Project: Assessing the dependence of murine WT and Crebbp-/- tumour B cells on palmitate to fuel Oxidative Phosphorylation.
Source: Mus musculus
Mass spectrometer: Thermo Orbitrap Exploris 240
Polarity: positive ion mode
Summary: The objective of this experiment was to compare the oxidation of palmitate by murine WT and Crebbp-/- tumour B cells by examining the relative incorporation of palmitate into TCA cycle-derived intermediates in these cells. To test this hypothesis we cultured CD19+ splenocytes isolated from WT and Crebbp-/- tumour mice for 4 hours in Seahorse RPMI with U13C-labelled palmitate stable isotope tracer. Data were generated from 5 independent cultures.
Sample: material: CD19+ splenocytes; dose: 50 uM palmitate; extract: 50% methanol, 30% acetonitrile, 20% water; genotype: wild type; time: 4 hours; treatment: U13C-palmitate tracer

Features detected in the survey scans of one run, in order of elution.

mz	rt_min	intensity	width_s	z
762.508	1.31	1.3e5	6	-
858.602	1.33	4.9e5	15	-
628.183	1.33	4.5e5	9	-
760.644	1.33	3.5e5	15	-
822.601	1.33	3.3e5	14	1
259.190	1.33	2.4e5	15	-
754.571	1.33	2.4e5	6	1
779.577	1.33	2.3e5	15	-
739.511	1.33	2.0e5	11	-
92.734	1.33	1.5e5	10	-
84.397	1.34	9.6e5	10	-
704.523	1.34	8.5e5	15	1
81.395	1.34	8.2e5	6	-
90.067	1.34	8.0e5	13	-
773.622	1.34	8.0e5	16	-
796.585	1.34	7.4e5	13	1
87.176	1.34	7.4e5	15	-
87.400	1.34	5.6e5	14	-
827.659	1.34	5.5e5	16	-
792.693	1.34	5.3e5	14	1
718.540	1.34	4.9e5	14	1
405.321	1.34	4.3e5	14	-
717.527	1.34	3.9e5	10	-
90.179	1.34	3.9e5	16	-
816.591	1.34	3.7e5	15	1
149.023	1.34	3.5e5	16	-
795.573	1.34	3.4e5	17	-
87.288	1.34	3.4e5	14	-
89.955	1.34	3.2e5	15	-
751.627	1.34	3.0e5	19	-
87.175	1.34	2.9e5	15	-
82.956	1.34	2.9e5	16	-
87.512	1.34	2.8e5	15	-
804.662	1.34	2.6e5	17	-
86.293	1.34	2.6e5	15	-
734.679	1.34	2.4e5	15	-
88.401	1.34	2.3e5	14	-
86.070	1.34	2.2e5	13	-
862.633	1.34	2.2e5	21	-
628.552	1.34	2.2e5	10	-
184.073	1.34	2.2e5	10	-
85.395	1.34	2.1e5	16	-
85.399	1.34	2.1e5	14	-
863.636	1.34	2.0e5	8	-
84.062	1.34	1.8e5	6	-
82.732	1.34	1.5e5	9	-
87.400	1.34	1.5e5	13	-
738.544	1.34	1.4e5	11	-
246.152	1.34	1.3e5	4	-
83.179	1.34	1.3e5	9	-
373.295	1.36	9.2e5	14	-
84.510	1.36	8.8e5	16	-
387.311	1.36	8.7e5	12	-
717.614	1.36	8.0e5	16	-
701.560	1.36	6.0e5	12	-
772.623	1.36	5.6e5	10	-
722.592	1.36	5.6e5	13	-
770.560	1.36	5.4e5	18	-
719.629	1.36	5.0e5	15	-
755.542	1.36	4.9e5	13	-
726.535	1.36	4.4e5	13	-
84.621	1.36	4.0e5	11	-
402.339	1.36	3.7e5	17	-
716.559	1.36	3.6e5	8	-
652.542	1.36	3.4e5	10	-
82.515	1.36	3.2e5	9	-
81.507	1.36	3.1e5	16	-
721.558	1.36	3.1e5	6	-
433.352	1.36	2.9e5	13	-
84.509	1.36	2.9e5	17	-
103.803	1.36	2.8e5	5	-
108.060	1.36	2.8e5	9	-
385.775	1.36	2.8e5	11	-
280.162	1.36	2.4e5	18	-
381.298	1.36	2.2e5	8	-
438.197	1.36	2.2e5	11	-
331.002	1.36	2.1e5	14	-
737.699	1.36	1.9e5	14	-
447.170	1.36	1.8e5	5	-
459.238	1.36	1.8e5	11	-
78.175	1.36	1.8e5	12	-
88.066	1.36	1.7e5	7	-
701.593	1.36	1.7e5	11	-
78.504	1.36	1.6e5	11	-
82.627	1.36	1.6e5	13	-
414.228	1.36	1.6e5	12	-
360.319	1.36	1.4e5	22	-
766.575	1.37	6.9e5	14	-
327.008	1.37	6.6e5	13	-
720.554	1.37	3.8e5	14	-
415.342	1.37	3.6e5	15	-
226.994	1.37	2.9e5	19	-
778.539	1.37	2.8e5	13	-
441.208	1.37	2.3e5	17	-
729.590	1.37	2.2e5	9	-
773.532	1.37	1.9e5	12	-
783.637	1.37	1.9e5	18	-
395.277	1.37	1.8e5	5	-
690.507	1.37	1.7e5	13	-
81.619	1.37	1.6e5	7	-
810.652	1.37	1.3e5	6	-
732.615	1.39	8.6e5	17	1
387.193	1.39	8.5e5	13	1
735.683	1.39	8.0e5	16	-
772.586	1.39	5.8e5	14	1
763.659	1.39	5.4e5	17	-
427.303	1.39	3.7e5	12	-
802.654	1.39	3.5e5	18	-
651.538	1.39	3.3e5	19	-
839.635	1.39	3.2e5	17	-
135.080	1.39	2.8e5	10	-
79.290	1.39	2.6e5	17	-
761.650	1.39	2.5e5	9	-
692.559	1.39	2.1e5	12	-
457.238	1.39	2.0e5	7	-
757.580	1.39	1.9e5	20	-
353.267	1.39	1.9e5	6	-
362.290	1.39	1.7e5	9	-
548.315	1.39	1.6e5	6	-
189.644	1.39	1.5e5	12	-
397.201	1.40	8.4e5	13	1
736.639	1.40	7.0e5	15	-
329.005	1.40	6.3e5	13	-
719.561	1.40	6.2e5	20	-
313.274	1.40	5.8e5	22	1
846.443	1.40	5.6e5	8	1
458.235	1.40	4.9e5	19	-
391.325	1.40	4.7e5	13	-
689.583	1.40	4.2e5	17	-
736.577	1.40	3.9e5	14	-
659.546	1.40	3.8e5	15	-
679.569	1.40	3.5e5	17	-
357.300	1.40	3.4e5	14	-
119.087	1.40	3.3e5	15	-
103.803	1.40	2.8e5	4	-
374.298	1.40	2.5e5	11	-
327.253	1.40	2.4e5	8	-
678.507	1.40	2.3e5	13	-
485.359	1.40	2.2e5	7	-
388.314	1.40	2.2e5	12	-
800.540	1.40	1.8e5	11	-
446.254	1.40	1.7e5	5	-
269.211	1.40	1.4e5	18	-
375.311	1.42	4.1e5	14	-
404.220	1.42	3.8e5	15	1
814.625	1.42	3.1e5	15	-
675.544	1.42	2.2e5	13	-
205.143	1.42	2.2e5	9	-
702.563	1.42	2.1e5	12	-
185.117	1.42	1.9e5	15	-
348.311	1.43	7.5e5	22	1
762.660	1.43	5.4e5	12	-
769.506	1.43	5.1e5	11	-
183.078	1.43	4.1e5	7	-
526.293	1.43	3.6e5	12	-
209.154	1.43	3.3e5	16	-
747.573	1.43	3.2e5	15	-
797.537	1.43	3.0e5	15	-
76.175	1.43	2.7e5	16	-
728.622	1.43	2.0e5	15	-
415.235	1.43	1.8e5	13	-
723.596	1.43	1.7e5	7	-
235.154	1.43	1.5e5	8	-
228.196	1.45	9.6e5	13	1
658.543	1.45	7.6e5	13	-
437.194	1.45	6.9e5	23	-
359.316	1.45	6.9e5	24	-
415.230	1.45	6.3e5	12	-
691.529	1.45	6.1e5	21	1
705.587	1.45	6.0e5	14	-
295.118	1.45	5.9e5	15	-
799.536	1.45	5.2e5	15	-
79.512	1.45	5.1e5	15	-
415.227	1.45	4.8e5	12	-
282.142	1.45	4.7e5	10	-
76.398	1.45	4.5e5	17	-
438.298	1.45	4.0e5	10	-
413.307	1.45	3.6e5	12	-
341.305	1.45	3.3e5	17	-
570.356	1.45	3.1e5	10	-
585.318	1.45	3.0e5	12	-
204.105	1.45	2.8e5	7	-
461.273	1.45	2.6e5	15	-
700.590	1.45	2.5e5	17	-
657.547	1.45	2.3e5	12	-
336.181	1.45	2.1e5	11	-
199.169	1.45	1.9e5	22	-
362.759	1.45	1.9e5	10	-
669.548	1.45	1.8e5	10	-
338.342	1.45	1.6e5	18	-
480.308	1.45	1.5e5	7	-
101.060	1.45	1.4e5	7	-
243.183	1.46	9.0e5	14	2
544.340	1.46	7.8e5	9	1
811.669	1.46	7.7e5	19	1
374.307	1.46	5.9e5	16	-
158.154	1.46	5.3e5	9	-
782.589	1.46	4.5e5	7	-
454.293	1.46	4.2e5	9	-
502.293	1.46	4.1e5	7	-
538.387	1.46	4.1e5	11	-
136.112	1.46	4.0e5	42	-
224.186	1.46	3.6e5	7	-
473.265	1.46	3.1e5	17	-
426.358	1.46	3.0e5	11	-
547.357	1.46	2.9e5	12	-
300.290	1.46	2.3e5	23	-
731.620	1.46	1.7e5	13	-
745.646	1.46	1.6e5	14	-
131.093	1.46	1.5e5	7	-
480.345	1.48	5.3e5	9	1
428.374	1.48	4.5e5	11	-
568.340	1.48	3.4e5	7	-
496.361	1.48	3.4e5	6	-
550.387	1.48	2.6e5	11	-
239.128	1.48	2.4e5	13	-
466.329	1.48	2.0e5	9	-
124.085	1.48	1.7e5	4	-
415.393	1.48	1.7e5	6	-
689.560	1.48	1.4e5	11	-
508.376	1.49	5.0e5	10	1
520.341	1.49	4.7e5	10	1
244.191	1.49	3.2e5	7	-
227.164	1.49	2.7e5	10	-
226.180	1.49	2.6e5	11	-
432.280	1.49	2.4e5	6	-
163.075	1.49	2.4e5	16	-
107.070	1.49	2.3e5	8	-
214.180	1.49	1.8e5	5	-
180.159	1.49	1.6e5	7	-
169.122	1.49	1.5e5	6	-
297.160	1.49	1.3e5	20	-
546.354	1.51	7.0e5	12	-
813.685	1.51	4.8e5	17	1
398.326	1.51	3.6e5	8	-
476.307	1.51	2.3e5	6	-
225.149	1.51	2.1e5	14	-
196.154	1.53	3.9e5	5	-
124.085	1.53	2.2e5	5	-
171.102	1.53	1.8e5	10	-
720.564	1.53	1.8e5	10	-
518.322	1.54	8.7e5	10	1
512.394	1.54	7.3e5	9	-
226.144	1.54	3.7e5	7	-
494.324	1.54	3.6e5	8	-
388.254	1.54	2.3e5	5	-
117.091	1.54	1.7e5	4	-
193.144	1.56	8.5e5	5	-
344.280	1.56	5.7e5	5	-
386.358	1.56	5.3e5	6	-
416.337	1.56	4.6e5	6	-
182.139	1.56	4.2e5	4	-
344.228	1.56	3.0e5	4	-
468.308	1.56	2.7e5	6	-
253.155	1.56	2.4e5	29	-
172.133	1.56	2.2e5	8	-
343.296	1.56	1.7e5	4	-
288.144	1.56	1.7e5	8	-
155.107	1.56	1.5e5	6	-
181.122	1.56	1.5e5	12	-
218.139	1.56	1.4e5	5	-
506.206	1.57	4.6e5	4	-
707.428	1.57	4.3e5	7	-
388.306	1.57	3.6e5	4	-
183.102	1.57	3.1e5	12	-
360.275	1.57	3.1e5	3	-
302.196	1.57	2.9e5	3	-
180.102	1.57	2.8e5	12	-
735.459	1.57	2.6e5	13	-
262.144	1.57	2.2e5	7	-
186.132	1.57	2.2e5	30	-
146.118	1.57	1.9e5	10	-
242.139	1.57	1.8e5	5	-
199.133	1.57	1.6e5	10	-
123.092	1.57	1.0e5	8	-
258.170	1.57	1.0e5	7	-
505.222	1.59	8.6e5	5	-
260.186	1.59	7.2e5	4	-
192.159	1.59	7.0e5	9	1
195.121	1.59	5.8e5	17	-
186.112	1.59	5.3e5	18	-
304.212	1.59	3.9e5	4	-
380.174	1.59	3.6e5	5	-
167.107	1.59	2.8e5	15	-
318.155	1.59	2.8e5	3	-
198.112	1.59	2.3e5	5	-
246.134	1.59	2.2e5	9	-
216.123	1.59	1.9e5	15	-
232.118	1.59	1.6e5	6	-
421.200	1.59	1.5e5	12	-
188.128	1.59	1.2e5	11	-
214.107	1.59	1.2e5	8	-
238.144	1.59	9.6e4	6	-
376.342	1.60	7.2e5	27	-
212.087	1.60	5.7e5	7	-
578.274	1.60	4.2e5	15	-
385.197	1.60	3.7e5	7	-
410.184	1.60	2.9e5	4	-
281.150	1.60	2.7e5	5	-
524.216	1.60	2.4e5	6	-
212.086	1.60	2.2e5	7	-
396.169	1.60	2.1e5	6	-
312.144	1.60	2.1e5	5	-
330.155	1.60	2.1e5	6	-
184.091	1.60	2.0e5	7	-
312.239	1.60	1.9e5	4	-
154.086	1.60	1.9e5	11	-
244.118	1.60	1.8e5	12	-
224.128	1.60	1.7e5	22	-
452.285	1.60	1.7e5	11	-
168.069	1.60	1.6e5	18	-
142.086	1.60	1.5e5	8	-
521.217	1.60	1.5e5	8	-
299.149	1.60	1.5e5	7	-
586.321	1.60	1.4e5	6	-
659.288	1.60	1.3e5	6	-
223.144	1.60	1.2e5	23	-
240.123	1.60	1.2e5	7	-
554.734	1.60	1.2e5	13	-
202.107	1.60	1.2e5	13	-
245.150	1.60	1.0e5	16	-
280.121	1.62	4.0e5	8	-
213.123	1.62	3.3e5	20	-
160.097	1.62	2.4e5	15	-
439.211	1.62	1.9e5	9	-
206.139	1.62	1.6e5	6	-
148.043	1.62	1.5e5	10	-
172.110	1.62	1.3e5	10	-
480.316	1.62	1.2e5	7	-
186.124	1.63	9.4e5	18	1
151.097	1.63	5.7e5	26	-
246.170	1.63	4.4e5	7	-
353.266	1.63	3.6e5	10	-
381.298	1.63	3.6e5	8	-
242.100	1.63	2.1e5	6	-
615.262	1.63	1.4e5	7	-
130.086	1.63	1.1e5	11	-
158.081	1.63	1.0e5	11	-
97.991	1.63	9.9e4	23	-
229.118	1.63	7.7e4	13	-
683.544	1.63	7.5e4	6	-
736.577	1.63	7.4e4	7	-
213.095	1.65	8.3e5	19	-
212.089	1.65	7.4e5	6	-
518.275	1.65	4.9e5	11	1
214.102	1.65	2.1e5	21	-
199.112	1.65	2.0e5	18	-
168.123	1.65	1.9e5	26	-
291.640	1.65	1.8e5	6	-
196.080	1.65	1.5e5	20	-
299.160	1.65	1.4e5	12	-
157.097	1.65	9.8e4	23	-
610.265	1.65	9.3e4	6	-
300.645	1.65	8.5e4	13	-
212.102	1.66	8.5e5	17	-
212.100	1.66	6.9e5	19	-
212.106	1.66	2.2e5	8	-
212.082	1.66	1.8e5	12	-
212.108	1.66	1.7e5	18	-
209.069	1.66	7.3e4	13	-
867.341	1.68	1.7e5	17	-
212.137	1.68	1.5e5	15	-
120.066	1.68	1.5e5	25	-
282.201	1.68	1.3e5	7	-
207.079	1.68	9.6e4	8	-
490.710	1.68	9.1e4	12	-
275.091	1.68	7.4e4	13	-
168.102	1.68	7.0e4	6	-
382.201	1.69	6.2e5	15	1
86.060	1.69	4.4e5	25	-
178.123	1.69	4.1e5	57	-
222.113	1.69	3.8e5	22	1
213.092	1.69	3.2e5	20	-
231.134	1.69	2.8e5	18	-
276.181	1.69	1.9e5	8	-
102.055	1.69	1.3e5	25	-
382.301	1.69	8.3e4	9	-
126.103	1.69	6.7e4	20	-
232.154	1.71	9.2e5	7	1
105.074	1.71	4.8e5	24	-
193.095	1.71	3.6e5	12	-
216.066	1.71	3.1e5	23	-
187.108	1.71	1.8e5	26	-
401.195	1.71	1.4e5	11	-
236.168	1.71	1.2e5	5	-
132.102	1.71	8.1e4	15	-
634.272	1.71	7.4e4	17	-
283.227	1.71	5.3e4	10	-
156.081	1.72	2.4e5	18	-
173.100	1.72	1.2e5	24	-
564.354	1.72	1.1e5	18	-
317.171	1.72	1.0e5	13	-
206.102	1.72	5.5e4	17	-
236.073	1.74	6.1e5	21	-
144.982	1.74	1.4e5	30	-
164.071	1.74	9.5e4	14	-
405.172	1.74	8.7e4	16	-
290.035	1.74	7.2e4	17	-
548.201	1.74	5.7e4	7	-
146.980	1.74	5.6e4	27	-
